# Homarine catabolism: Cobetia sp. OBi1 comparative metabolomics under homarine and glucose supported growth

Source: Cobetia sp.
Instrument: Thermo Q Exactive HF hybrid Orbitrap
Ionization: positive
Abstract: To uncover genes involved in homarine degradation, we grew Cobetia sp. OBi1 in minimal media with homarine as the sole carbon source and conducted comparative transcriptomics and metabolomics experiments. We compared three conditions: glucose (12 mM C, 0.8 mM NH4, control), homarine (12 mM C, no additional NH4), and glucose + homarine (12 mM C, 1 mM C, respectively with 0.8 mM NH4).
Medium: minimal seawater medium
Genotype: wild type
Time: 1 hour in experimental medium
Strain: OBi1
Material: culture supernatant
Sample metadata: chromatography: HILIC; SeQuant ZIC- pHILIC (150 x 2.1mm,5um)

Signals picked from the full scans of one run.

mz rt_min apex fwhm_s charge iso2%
114.092 11.14 2.2e5 91 - -
148.061 11.20 4.8e6 17 1 -
130.050 11.20 1.0e6 17 1 -
102.056 11.20 2.0e5 18 - -
84.045 11.23 6.9e5 18 1 -
60.045 11.25 3.3e5 44 - -
132.102 11.25 1.7e5 15 1 -
60.058 11.26 1.6e5 17 - -
94.066 11.47 1.1e6 38 1 -
61.040 11.49 2.4e5 14 - -
110.061 11.52 4.3e5 685 - -
86.061 11.53 1.7e5 54 - -
84.064 11.56 1.7e5 12 - -
365.106 11.60 2.2e5 118 - -
60.058 11.60 1.6e5 6 - -
75.101 11.71 1.8e5 44 - -
72.082 11.72 3.1e5 36 1 -
112.062 11.72 2.5e5 11 - -
70.066 11.74 1.8e5 66 - -
61.040 11.77 2.5e5 57 - -
60.058 11.79 1.8e5 11 - -
60.058 11.88 1.9e5 28 - -
173.031 11.93 3.4e5 15 1 6
124.087 11.93 2.8e5 83 - -
114.092 11.93 2.1e5 70 - -
64.017 12.02 3.3e5 133 - -
100.076 12.11 1.7e5 20 - -
83.061 12.39 4.1e6 416 1 -
60.045 12.41 3.3e5 35 - -
377.146 12.42 1.5e6 15 - -
372.191 12.42 5.3e5 15 - -
122.082 12.42 2.5e5 19 - -
60.058 12.44 2.1e5 20 - -
376.143 12.44 1.9e5 16 - -
124.087 12.52 2.3e5 69 - -
60.045 12.72 3.3e5 20 - -
122.082 12.72 1.8e5 9 - -
72.082 12.75 2.2e5 38 - -
114.092 12.80 1.9e5 11 - -
60.058 12.83 2.0e5 10 - -
